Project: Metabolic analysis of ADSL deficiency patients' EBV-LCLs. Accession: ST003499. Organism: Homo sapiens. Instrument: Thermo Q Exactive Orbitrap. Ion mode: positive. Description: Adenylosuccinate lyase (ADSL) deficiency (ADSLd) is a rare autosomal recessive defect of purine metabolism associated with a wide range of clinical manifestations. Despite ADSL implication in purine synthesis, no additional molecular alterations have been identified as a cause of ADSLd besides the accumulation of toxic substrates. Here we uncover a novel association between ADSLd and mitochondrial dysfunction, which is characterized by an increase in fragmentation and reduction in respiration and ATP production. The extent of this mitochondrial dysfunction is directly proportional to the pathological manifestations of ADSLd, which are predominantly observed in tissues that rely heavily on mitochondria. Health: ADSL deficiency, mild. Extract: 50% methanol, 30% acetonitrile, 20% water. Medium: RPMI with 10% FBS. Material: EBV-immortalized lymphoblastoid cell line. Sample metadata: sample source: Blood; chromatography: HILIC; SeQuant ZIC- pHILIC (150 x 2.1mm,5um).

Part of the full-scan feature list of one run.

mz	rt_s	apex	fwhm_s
546.488	166	9.3e4	21
103.087	166	8.6e4	42
412.321	166	7.7e4	18
284.331	168	1.9e5	23
266.139	168	1.0e5	14
113.071	169	1.9e5	13
221.138	169	1.1e5	13
236.113	169	1.1e5	20
264.082	169	1.0e5	20
212.033	169	8.5e4	11
146.165	169	8.4e4	32
137.046	169	8.3e4	8
162.984	169	8.1e4	29
428.373	170	9.2e4	13
186.222	170	9.0e4	67
90.055	171	1.7e5	29
176.038	171	1.5e5	25
140.071	171	9.7e4	15
164.092	173	7.3e5	10
243.103	173	2.0e5	23
232.145	173	1.4e5	10
98.984	174	2.4e5	23
403.361	174	1.6e5	22
124.076	174	8.8e4	21
611.183	174	8.3e4	20
245.113	175	2.1e5	14
222.122	175	1.7e5	23
233.152	175	1.4e5	10
173.081	175	1.3e5	25
358.050	175	1.3e5	59
570.457	175	8.3e4	15
250.119	175	7.4e4	10
85.027	175	7.3e4	6
134.027	176	1.2e5	19
537.166	176	1.0e5	40
238.074	176	8.5e4	24
153.091	176	7.5e4	16
283.103	176	7.3e4	19
232.170	178	9.5e4	9
166.111	178	9.0e4	35
151.062	178	7.9e4	9
209.154	178	7.5e4	24
402.358	179	4.5e5	29
360.047	180	1.2e5	42
164.067	180	1.1e5	41
220.129	180	8.8e4	8
112.039	180	7.3e4	53
146.081	182	6.3e5	37
180.066	182	2.6e5	23
236.073	182	1.7e5	49
362.023	182	7.2e4	24
86.096	183	6.4e5	6
111.117	183	5.9e5	231
105.042	183	3.2e5	85
250.988	183	1.2e5	74
342.336	183	1.1e5	33
132.066	184	5.1e5	27
355.368	184	1.1e5	32
188.958	184	8.4e4	67
168.069	185	1.1e5	45
416.213	185	9.7e4	16
196.097	187	1.2e5	42
445.165	187	1.2e5	47
274.910	188	1.6e5	57
251.077	188	1.5e5	11
139.050	188	1.4e5	6
256.059	188	1.4e5	58
318.900	188	8.6e4	36
275.258	188	8.4e4	88
156.066	189	3.5e5	24
168.066	189	2.1e5	51
174.076	189	1.8e5	26
137.046	189	1.1e5	9
330.008	190	4.2e5	234
162.076	190	3.1e5	29
245.095	190	2.3e5	24
269.101	190	1.7e5	10
296.918	190	9.8e4	49
257.113	190	7.6e4	10
125.060	190	7.4e4	24
479.192	192	2.3e5	11
309.204	192	1.1e5	24
430.071	192	7.4e4	35
270.315	193	1.8e5	36
98.984	194	2.7e5	10
178.107	194	1.1e5	30
280.090	194	8.6e4	13
165.102	194	8.1e4	26
181.097	194	7.7e4	23
225.149	194	7.3e4	24
168.946	195	3.2e5	62
140.071	195	9.9e4	21
314.180	195	7.5e4	25
112.051	197	2.3e5	16
144.066	197	2.1e5	30
258.108	197	1.8e5	14
222.170	197	1.1e5	44
187.058	197	1.1e5	20
147.055	197	7.8e4	13
236.113	197	7.4e4	59
141.114	198	8.5e5	21
212.128	198	1.1e5	26
200.201	198	9.0e4	91
223.169	198	8.8e4	34
162.112	198	8.6e4	36
197.129	198	8.4e4	31
215.103	198	8.1e4	52
141.066	199	7.1e5	28
139.050	199	1.5e5	14
96.044	199	1.3e5	15
114.055	200	3.0e5	20
353.116	200	1.7e5	29
120.066	202	1.1e5	26
260.149	202	8.7e4	30
258.170	203	2.2e5	11
127.050	203	2.1e5	53
182.081	204	9.5e4	34
192.102	204	7.5e4	7
124.082	205	7.3e4	48
98.984	207	2.9e5	14
218.130	207	2.1e5	16
114.078	207	1.2e5	10
372.186	207	1.1e5	30
218.110	207	8.9e4	38
395.356	207	8.8e4	23
289.047	207	7.2e4	5
325.154	208	3.4e5	14
177.075	208	3.1e5	14
152.022	208	2.3e5	13
239.089	208	1.2e5	18
249.107	209	2.6e5	9
219.136	209	1.5e5	11
283.175	209	1.1e5	12
570.457	209	7.3e4	10
115.063	210	5.5e5	13
352.198	210	1.7e5	13
220.182	210	8.3e4	50
159.065	210	7.5e4	19
252.159	210	7.3e4	33
115.087	212	4.2e5	14
114.071	212	3.6e5	14
146.118	212	2.6e5	15
218.150	212	2.2e5	10
235.129	212	1.5e5	14
279.131	212	1.4e5	9
174.149	212	1.1e5	12
85.027	212	9.7e4	13
230.158	212	7.2e4	13
158.118	213	5.9e5	15
137.069	213	1.7e5	13
242.158	213	1.5e5	45
155.093	213	1.3e5	11
115.050	213	1.0e5	9
191.128	213	9.2e4	51
142.117	213	8.5e4	11
181.122	213	7.5e4	60
333.189	213	7.4e4	7
147.113	214	1.3e5	20
148.061	214	8.4e4	16
228.269	215	8.1e5	43
332.005	215	1.5e5	84
115.123	215	1.2e5	58
175.108	215	1.2e5	30
206.102	215	9.9e4	54
138.091	215	8.3e4	30
190.957	215	8.2e4	62
298.114	215	7.4e4	10
229.155	217	4.1e5	16
74.096	217	3.9e5	291
188.035	217	2.1e5	13
203.103	217	2.1e5	31
120.102	217	1.6e5	24
139.050	217	1.4e5	11
89.071	217	1.2e5	129
210.134	217	1.1e5	15
146.027	217	9.1e4	31
155.118	217	8.9e4	48
151.087	217	8.8e4	38
158.096	217	7.9e4	13
242.139	217	7.4e4	21
107.967	217	7.2e4	10
98.984	218	2.7e5	9
186.076	218	1.9e5	103
263.110	218	1.2e5	10
117.066	218	1.2e5	40
149.060	218	1.1e5	16
145.061	218	1.1e5	8
461.349	218	8.0e4	9
250.043	219	1.7e5	13
144.081	219	1.6e5	14
166.079	219	1.1e5	9
174.992	219	1.1e5	53
168.102	219	9.5e4	38
117.091	219	9.2e4	28
212.064	219	7.4e4	16
316.014	219	7.2e4	8
189.073	220	4.3e5	13
210.050	220	1.9e5	15
118.065	220	1.8e5	23
288.225	220	1.2e5	45
